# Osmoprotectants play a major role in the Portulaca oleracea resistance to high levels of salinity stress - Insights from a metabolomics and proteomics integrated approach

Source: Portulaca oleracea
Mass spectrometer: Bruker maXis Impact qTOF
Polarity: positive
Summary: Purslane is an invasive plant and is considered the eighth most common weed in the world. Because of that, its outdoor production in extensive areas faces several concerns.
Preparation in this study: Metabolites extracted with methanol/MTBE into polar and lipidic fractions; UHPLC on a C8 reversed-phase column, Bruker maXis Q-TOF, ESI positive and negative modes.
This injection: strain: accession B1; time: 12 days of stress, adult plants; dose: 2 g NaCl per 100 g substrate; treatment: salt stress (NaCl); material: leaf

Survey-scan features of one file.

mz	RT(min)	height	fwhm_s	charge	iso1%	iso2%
310.913	1.63	1.7e3	35	-	-	-
379.282	1.63	1.5e3	4	-	-	-
832.524	1.63	1.0e3	8	-	-	-
826.567	1.64	2.0e3	9	-	-	-
415.273	1.64	9.0e2	4	-	-	-
827.475	1.65	1.4e3	7	-	-	-
362.926	1.65	1.4e3	16	-	-	-
812.542	1.66	2.3e3	8	-	-	-
789.514	1.66	1.9e3	5	1	49	-
300.896	1.66	1.0e3	14	-	-	-
424.283	1.66	9.6e2	6	-	-	-
663.453	1.66	9.1e2	25	-	-	-
815.529	1.67	1.3e3	7	1	78	-
754.465	1.67	1.1e3	3	-	-	-
627.462	1.67	1.0e3	5	-	-	-
955.569	1.68	1.8e3	4	1	77	-
776.507	1.68	1.1e3	4	-	-	-
315.156	1.68	1.1e3	15	-	-	-
372.320	1.68	1.1e3	50	-	-	-
408.310	1.68	8.8e2	7	-	-	-
379.268	1.68	9.4e2	2	-	-	-
883.463	1.68	9.0e2	2	-	-	-
861.479	1.69	1.2e3	4	1	68	-
839.099	1.69	8.5e2	11	-	-	-
322.916	1.69	8.4e2	5	-	-	-
485.303	1.70	2.4e3	46	-	-	-
818.554	1.70	1.6e3	6	-	-	-
796.514	1.70	9.1e2	3	-	-	-
378.900	1.70	8.5e2	11	-	-	-
830.553	1.72	1.8e3	6	-	-	-
788.508	1.72	1.3e3	3	-	-	-
386.760	1.72	1.3e3	3	2	58	-
815.557	1.73	1.5e3	2	-	-	-
454.308	1.73	9.2e2	4	-	-	-
725.564	1.73	9.0e2	39	-	-	-
587.359	1.73	1.2e3	31	-	-	-
867.620	1.73	1.0e3	8	-	-	-
708.515	1.73	8.8e2	3	-	-	-
831.553	1.74	1.3e3	3	-	-	-
335.292	1.74	1.2e3	5	-	-	-
295.922	1.74	1.0e3	4	-	-	-
814.558	1.75	2.0e3	13	-	-	-
828.584	1.75	1.1e3	5	-	-	-
604.437	1.75	1.1e3	7	-	-	-
490.860	1.76	9.4e2	10	-	-	-
1013.224	1.76	8.8e2	8	-	-	-
297.878	1.77	1.3e3	6	-	-	-
471.796	1.77	1.1e3	10	-	-	-
424.896	1.77	1.0e3	19	-	-	-
798.565	1.77	9.9e2	8	-	-	-
306.894	1.77	9.2e2	7	-	-	-
521.358	1.77	9.2e2	5	-	-	-
486.306	1.77	9.0e2	27	-	-	-
406.330	1.77	8.6e2	7	-	-	-
829.486	1.78	8.9e2	6	-	-	-
354.283	1.78	8.2e2	3	-	-	-
730.467	1.78	1.7e3	5	1	68	-
791.531	1.78	1.2e3	6	-	-	-
700.842	1.78	1.1e3	18	-	-	-
491.351	1.78	9.8e2	5	-	-	-
430.912	1.78	9.3e2	9	-	-	-
431.241	1.78	8.3e2	11	-	-	-
738.507	1.79	2.2e3	4	1	55	-
788.542	1.79	2.1e3	6	1	56	-
567.420	1.79	1.3e3	22	-	-	-
909.537	1.79	1.2e3	5	1	91	72
631.435	1.79	1.2e3	18	1	56	-
815.561	1.79	1.1e3	8	-	-	-
758.885	1.80	9.9e2	4	-	-	-
817.544	1.81	9.7e2	4	-	-	-
772.513	1.82	1.1e3	4	-	-	-
808.555	1.83	1.5e3	9	1	68	-
371.229	1.83	1.0e3	5	-	-	-
368.426	1.83	1.5e3	9	-	-	-
301.212	1.84	1.9e3	6	-	-	-
341.305	1.84	9.7e2	19	-	-	-
473.829	1.85	9.3e2	23	-	-	-
663.454	1.86	1.0e3	66	-	-	-
359.316	1.87	1.9e3	6	-	-	-
739.537	1.87	1.1e3	6	-	-	-
397.272	1.87	1.1e3	10	-	-	-
809.575	1.87	1.0e3	12	-	-	-
780.557	1.87	9.5e2	14	-	-	-
836.276	1.88	8.7e2	5	-	-	-
489.807	1.88	8.5e2	22	-	-	-
454.308	1.88	9.1e2	2	-	-	-
720.190	1.88	8.3e2	7	-	-	-
429.796	1.88	8.2e2	3	-	-	-
939.548	1.89	2.4e3	5	-	-	-
520.355	1.89	2.1e3	14	-	-	-
300.205	1.89	1.1e3	21	-	-	-
604.437	1.89	8.5e2	5	-	-	-
300.898	1.89	8.2e2	5	-	-	-
439.342	1.90	1.7e3	5	-	-	-
356.910	1.90	1.4e3	14	-	-	-
332.292	1.90	1.2e3	4	-	-	-
485.358	1.90	1.2e3	2	-	-	-
430.913	1.90	8.2e2	3	-	-	-
791.561	1.91	1.3e3	2	-	-	-
719.854	1.91	8.6e2	4	-	-	-
486.307	1.91	8.4e2	5	-	-	-
816.574	1.92	2.0e3	7	1	47	-
940.551	1.92	1.5e3	6	-	-	-
845.500	1.92	1.4e3	6	-	-	-
445.368	1.92	1.3e3	6	-	-	-
1222.996	1.92	1.0e3	11	-	-	-
308.194	1.92	9.1e2	4	-	-	-
839.101	1.92	8.8e2	8	-	-	-
490.860	1.93	8.6e2	4	-	-	-
874.546	1.93	8.5e2	3	-	-	-
297.879	1.94	1.5e3	7	-	-	-
840.547	1.94	1.3e3	7	1	64	-
604.837	1.94	9.4e2	6	-	-	-
868.121	1.94	8.2e2	13	-	-	-
796.548	1.95	1.6e3	10	-	-	-
336.325	1.95	1.2e3	6	-	-	-
681.494	1.95	1.2e3	17	-	-	-
758.884	1.95	9.3e2	6	-	-	-
331.924	1.95	8.4e2	6	-	-	-
479.374	1.96	2.2e3	6	-	-	-
815.528	1.96	1.5e3	9	1	78	-
842.556	1.96	1.2e3	4	-	-	-
846.506	1.96	8.2e2	5	-	-	-
810.575	1.97	1.2e3	11	-	-	-
372.320	1.97	9.7e2	10	-	-	-
473.829	1.97	9.6e2	23	-	-	-
751.538	1.97	8.6e2	2	-	-	-
896.641	1.98	1.0e3	32	-	-	-
793.548	1.98	9.7e2	3	-	-	-
480.377	1.98	9.4e2	5	-	-	-
722.514	1.98	8.6e2	14	-	-	-
711.478	1.99	1.3e3	6	-	-	-
567.421	1.99	1.1e3	12	-	-	-
586.359	2.00	2.0e3	66	-	-	-
861.477	2.00	1.6e3	6	1	58	-
832.570	2.00	1.4e3	7	1	64	-
345.136	2.00	1.0e3	4	-	-	-
393.295	2.01	1.4e3	56	-	-	-
441.373	2.01	1.3e3	4	-	-	-
803.543	2.01	8.8e2	4	-	-	-
765.469	2.02	1.0e3	6	-	-	-
322.915	2.02	9.9e2	13	-	-	-
325.311	2.02	1.7e3	5	-	-	-
571.471	2.03	2.3e3	5	1	55	-
408.312	2.04	9.5e2	5	-	-	-
1079.520	2.05	1.8e3	7	-	-	-
1111.512	2.05	1.4e3	6	-	-	-
967.578	2.05	1.2e3	8	1	56	-
567.421	2.05	1.1e3	12	-	-	-
420.318	2.05	9.0e2	8	-	-	-
960.355	2.06	2.3e3	5	1	55	-
761.516	2.06	1.9e3	6	1	56	-
463.379	2.06	1.7e3	6	-	-	-
955.341	2.06	1.3e3	4	-	-	-
1126.475	2.06	1.1e3	6	-	-	-
806.538	2.06	9.7e2	5	-	-	-
971.533	2.06	8.8e2	4	-	-	-
796.531	2.06	8.6e2	2	-	-	-
937.586	2.07	1.5e3	5	1	50	-
960.190	2.07	1.5e3	4	-	-	-
461.363	2.07	2.1e3	8	-	-	-
959.907	2.07	1.9e3	2	-	-	-
955.398	2.07	1.6e3	5	1	63	-
959.294	2.07	1.6e3	3	1	85	-
955.079	2.07	1.6e3	4	-	-	-
955.180	2.07	1.3e3	8	-	-	-
957.064	2.07	1.3e3	5	-	-	-
956.070	2.07	1.2e3	3	-	-	-
1163.531	2.07	1.2e3	6	-	-	-
954.409	2.07	1.0e3	3	-	-	-
1005.557	2.07	9.4e2	4	1	99	-
1030.542	2.07	9.4e2	5	-	-	-
962.437	2.07	8.3e2	3	-	-	-
792.572	2.07	8.2e2	3	-	-	-
990.499	2.08	2.4e3	6	1	80	-
1021.541	2.08	1.8e3	6	1	70	-
964.040	2.08	1.3e3	4	1	87	-
436.278	2.08	1.2e3	10	-	-	-
464.382	2.08	1.1e3	6	-	-	-
1102.502	2.08	8.6e2	5	-	-	-
1179.501	2.08	8.3e2	5	-	-	-
1043.524	2.09	2.2e3	6	1	71	-
1080.522	2.09	1.6e3	7	1	61	-
1058.490	2.09	1.4e3	6	1	97	-
307.263	2.09	1.4e3	4	-	-	-
433.331	2.10	9.2e2	7	-	-	-
828.539	2.10	8.4e2	5	-	-	-
1164.534	2.10	8.3e2	7	-	-	-
855.498	2.11	2.0e3	5	-	-	-
1127.482	2.11	1.1e3	7	1	55	-
877.482	2.12	1.2e3	6	-	-	-
324.152	2.12	9.4e2	12	-	-	-
751.536	2.12	8.2e2	3	-	-	-
435.349	2.12	1.4e3	5	-	-	-
623.389	2.12	1.1e3	7	-	-	-
430.888	2.12	9.4e2	4	-	-	-
409.331	2.13	1.2e3	5	-	-	-
772.550	2.13	1.0e3	10	-	-	-
856.503	2.13	9.1e2	5	-	-	-
587.358	2.14	8.8e2	12	-	-	-
471.795	2.15	2.1e3	4	-	-	-
489.807	2.15	1.5e3	6	-	-	-
1521.972	2.15	1.4e3	26	-	-	-
1222.990	2.15	9.6e2	10	-	-	-
838.597	2.15	8.6e2	6	-	-	-
331.923	2.15	8.4e2	10	-	-	-
485.304	2.16	2.4e3	21	1	33	-
718.449	2.17	1.0e3	5	-	-	-
868.122	2.17	9.2e2	11	-	-	-
586.359	2.17	2.2e3	12	-	-	-
695.466	2.17	1.5e3	6	1	56	-
284.957	2.17	1.5e3	12	-	-	-
798.564	2.17	1.3e3	17	1	61	-
304.896	2.17	1.2e3	19	-	-	-
597.488	2.17	1.2e3	6	-	-	-
1210.814	2.17	1.2e3	5	1	116	-
300.896	2.17	8.6e2	4	-	-	-
297.242	2.18	9.6e2	20	-	-	-
661.300	2.18	9.2e2	4	-	-	-
308.193	2.18	8.9e2	3	-	-	-
897.143	2.18	8.2e2	6	-	-	-
717.446	2.19	1.5e3	6	-	-	-
935.569	2.19	1.2e3	5	1	64	-
485.341	2.19	1.1e3	5	-	-	-
299.257	2.19	9.0e2	4	-	-	-
312.327	2.20	1.1e3	5	-	-	-
470.333	2.20	9.3e2	8	-	-	-
574.492	2.21	2.1e3	5	-	-	-
447.382	2.21	1.4e3	5	-	-	-
789.464	2.21	1.2e3	6	1	62	-
445.368	2.21	1.1e3	7	-	-	-
329.243	2.22	1.4e3	5	-	-	-
837.558	2.22	1.5e3	6	1	61	-
362.926	2.22	9.4e2	16	-	-	-
294.938	2.23	2.3e3	20	-	-	-
907.721	2.23	8.3e2	4	-	-	-
841.510	2.24	8.8e2	4	-	-	-
303.304	2.25	2.0e3	4	-	-	-
297.879	2.25	8.8e2	8	-	-	-
438.379	2.26	1.0e3	27	-	-	-
926.163	2.26	9.1e2	6	-	-	-
471.796	2.27	8.9e2	7	-	-	-
567.419	2.29	1.8e3	12	-	-	-
1081.535	2.29	1.4e3	6	-	-	-
758.498	2.29	9.1e2	3	-	-	-
818.588	2.29	8.9e2	6	-	-	-
333.258	2.30	1.8e3	9	-	-	-
549.408	2.30	1.4e3	38	-	-	-
495.364	2.30	1.4e3	10	-	-	-
613.426	2.30	1.2e3	10	-	-	-
1175.822	2.30	1.0e3	5	-	-	-
1098.564	2.30	9.3e2	5	-	-	-
1159.847	2.31	1.8e3	7	1	83	42
783.502	2.31	1.2e3	6	-	-	-
349.253	2.31	1.1e3	9	-	-	-
411.306	2.31	1.0e3	8	-	-	-
337.252	2.31	8.4e2	5	-	-	-
471.362	2.32	9.4e2	5	-	-	-
1045.542	2.32	8.4e2	6	-	-	-
285.221	2.32	1.7e3	8	-	-	-
592.422	2.32	1.7e3	8	-	-	-
1176.824	2.32	1.0e3	6	-	-	-
653.455	2.32	8.8e2	7	-	-	-
778.231	2.32	8.7e2	3	-	-	-
836.536	2.33	2.3e3	6	-	-	-
607.393	2.33	2.2e3	8	1	60	-
533.415	2.33	2.1e3	8	-	-	-
1029.572	2.33	2.0e3	6	1	70	39
1097.559	2.33	1.8e3	5	-	-	-
534.417	2.33	1.3e3	5	-	-	-
790.548	2.33	8.4e2	5	-	-	-
309.224	2.33	8.2e2	6	-	-	-
809.578	2.34	8.2e2	22	2	84	-
359.274	2.35	1.2e3	4	-	-	-
751.535	2.35	8.9e2	5	-	-	-
879.496	2.36	1.7e3	6	-	-	-
477.370	2.36	1.5e3	10	-	-	-
526.429	2.36	1.1e3	3	-	-	-
353.268	2.36	9.8e2	7	-	-	-
550.413	2.36	9.2e2	4	-	-	-
389.135	2.37	1.4e3	6	-	-	-
420.320	2.37	1.1e3	15	-	-	-
572.445	2.37	9.0e2	9	-	-	-
700.508	2.37	9.0e2	6	-	-	-
341.308	2.37	8.4e2	4	-	-	-
310.912	2.37	1.3e3	4	-	-	-
356.909	2.37	1.2e3	20	-	-	-
758.475	2.38	1.7e3	5	1	59	-
925.663	2.38	1.1e3	11	2	67	-
869.515	2.38	8.4e2	4	-	-	-
331.259	2.39	1.7e3	5	-	-	-
288.922	2.40	2.4e3	20	-	-	-
441.298	2.40	1.8e3	10	-	-	-
312.327	2.40	1.3e3	7	-	-	-
936.495	2.40	1.2e3	4	-	-	-
681.495	2.40	9.2e2	7	-	-	-
868.514	2.42	1.5e3	4	-	-	-
838.599	2.42	1.1e3	5	-	-	-
693.447	2.42	1.0e3	4	-	-	-
432.280	2.42	9.9e2	6	-	-	-
458.274	2.42	8.6e2	4	-	-	-
719.462	2.42	1.4e3	8	-	-	-
671.465	2.42	1.3e3	8	-	-	-
867.517	2.43	1.5e3	9	-	-	-
429.373	2.43	1.1e3	10	-	-	-
925.532	2.44	1.8e3	7	-	-	-
697.481	2.44	1.7e3	8	1	60	-
839.493	2.44	1.3e3	7	-	-	-
798.929	2.45	1.5e3	3	-	-	-
797.833	2.45	1.5e3	3	-	-	-
769.499	2.45	1.4e3	7	-	-	-
1001.478	2.45	1.2e3	8	-	-	-
819.510	2.45	1.2e3	5	-	-	-
720.464	2.45	9.5e2	4	-	-	-
917.468	2.46	2.1e3	9	1	60	-
881.474	2.46	1.6e3	8	-	-	-
599.503	2.46	1.3e3	7	-	-	-
926.535	2.47	1.9e3	6	1	62	-
436.278	2.47	1.1e3	34	-	-	-
798.082	2.47	1.1e3	4	-	-	-
964.421	2.47	1.0e3	8	-	-	-
982.646	2.47	9.8e2	6	1	71	-
821.596	2.47	9.2e2	8	-	-	-
1343.912	2.47	8.7e2	9	1	90	-
741.530	2.47	8.4e2	6	-	-	-
860.492	2.47	1.2e3	8	-	-	-
898.444	2.47	8.8e2	5	-	-	-
793.222	2.48	2.3e3	6	-	-	-
818.511	2.48	1.5e3	8	-	-	-
797.246	2.48	1.4e3	8	-	-	-
797.922	2.49	1.9e3	7	-	-	-
829.451	2.49	1.2e3	7	-	-	-
409.381	2.49	1.0e3	7	-	-	-
949.462	2.49	9.4e2	9	-	-	-
859.487	2.50	2.2e3	7	-	-	-
793.130	2.50	2.1e3	5	-	-	-
740.531	2.50	2.1e3	9	-	-	-
881.474	2.50	1.6e3	8	1	68	-
897.438	2.50	1.5e3	8	-	-	-
833.587	2.50	1.2e3	7	-	-	-
797.186	2.50	1.2e3	2	-	-	-
799.090	2.50	1.1e3	4	-	-	-
464.382	2.50	1.1e3	9	-	-	-
333.243	2.51	2.2e3	5	1	36	-
337.273	2.51	2.1e3	7	-	-	-
794.227	2.51	2.1e3	5	-	-	-
798.234	2.51	1.8e3	8	1	71	-
820.594	2.51	1.5e3	8	-	-	-
798.831	2.51	1.5e3	3	-	-	-
799.180	2.51	1.4e3	4	-	-	-
313.274	2.51	1.3e3	12	-	-	-
794.148	2.51	1.2e3	3	-	-	-
927.474	2.51	1.2e3	7	-	-	-
834.591	2.51	1.1e3	5	-	-	-
965.426	2.51	1.0e3	6	-	-	-
796.445	2.51	9.6e2	2	-	-	-
728.522	2.52	2.1e3	6	-	-	-
757.525	2.52	1.8e3	6	1	72	-
828.446	2.52	1.7e3	6	-	-	-
1513.061	2.52	1.2e3	4	1	108	-
797.820	2.52	1.2e3	3	-	-	-
359.316	2.52	1.2e3	41	-	-	-
324.153	2.52	1.0e3	32	-	-	-
875.457	2.52	9.3e2	7	-	-	-
427.358	2.52	1.9e3	6	-	-	-
806.577	2.52	1.3e3	7	-	-	-
433.331	2.52	1.2e3	15	-	-	-
744.553	2.52	1.0e3	6	-	-	-
417.372	2.52	9.3e2	4	-	-	-
744.486	2.53	1.9e3	5	-	-	-
765.466	2.53	1.6e3	5	-	-	-
896.437	2.53	1.5e3	8	-	-	-
308.303	2.53	1.2e3	7	-	-	-
729.526	2.54	1.3e3	8	-	-	-
341.305	2.54	9.2e2	10	-	-	-
878.577	2.55	1.4e3	5	-	-	-
372.320	2.55	1.2e3	49	-	-	-
361.314	2.55	8.6e2	3	-	-	-
623.031	2.55	8.2e2	11	-	-	-
716.568	2.56	1.9e3	9	1	54	-
462.443	2.56	1.7e3	6	1	46	-
879.580	2.56	1.3e3	5	-	-	-
861.548	2.56	1.2e3	6	-	-	-
468.391	2.56	1.1e3	36	-	-	-
784.559	2.56	1.0e3	7	-	-	-
939.453	2.56	9.6e2	8	1	75	-
467.387	2.56	8.6e2	5	-	-	-
843.525	2.57	1.6e3	3	-	-	-
393.296	2.57	1.3e3	15	-	-	-
366.374	2.57	9.2e2	4	-	-	-
397.370	2.58	1.5e3	8	-	-	-
344.228	2.58	1.2e3	54	-	-	-
760.515	2.58	1.1e3	6	-	-	-
345.133	2.59	8.4e2	4	-	-	-
953.561	2.60	1.9e3	6	1	75	36
769.499	2.60	1.6e3	7	1	44	-
459.361	2.60	9.6e2	13	-	-	-
785.518	2.60	8.9e2	7	-	-	-
438.374	2.60	8.8e2	5	-	-	-
455.349	2.60	8.2e2	2	-	-	-
